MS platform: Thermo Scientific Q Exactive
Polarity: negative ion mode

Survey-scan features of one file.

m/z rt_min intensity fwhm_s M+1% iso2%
219.562 13.78 4.7e5 13 25 -
230.007 13.78 3.6e5 14 - -
224.165 13.78 3.2e5 16 - -
577.941 13.78 2.9e5 10 - -
297.060 13.78 2.3e5 6 - -
610.047 13.78 2.1e5 7 - -
301.947 13.78 2.0e5 14 - -
379.144 13.78 1.5e5 7 - -
152.995 13.78 1.5e5 10 - -
230.991 13.78 1.4e5 13 - -
136.051 13.78 1.4e5 25 - -
353.077 13.78 1.2e5 10 - -
410.002 13.81 9.4e5 9 - -
295.994 13.81 5.3e5 9 - -
335.065 13.81 5.2e5 10 12 -
507.979 13.81 4.5e5 8 - -
299.989 13.81 4.3e5 12 - -
263.097 13.81 2.6e5 14 - -
161.065 13.81 1.6e5 12 - -
393.971 13.81 1.6e5 8 - -
258.038 13.81 1.4e5 12 - -
438.992 13.81 1.3e5 10 - -
412.000 13.81 1.3e5 6 - -
272.065 13.83 6.6e5 10 - -
365.939 13.83 5.2e5 13 - -
397.966 13.83 5.0e5 12 - -
370.042 13.83 2.9e5 11 - -
495.943 13.83 2.4e5 11 - -
169.986 13.83 2.2e5 14 - -
285.085 13.83 2.1e5 8 - -
463.916 13.83 1.9e5 11 - -
605.956 13.83 1.8e5 7 - -
433.041 13.83 1.2e5 10 - -
134.943 13.86 8.0e5 15 - -
112.937 13.86 7.1e5 8 - -
359.043 13.86 5.7e5 15 - -
744.852 13.86 3.1e5 8 - -
97.977 13.86 3.0e5 10 - -
604.864 13.86 1.9e5 11 - -
330.897 13.86 1.8e5 11 - -
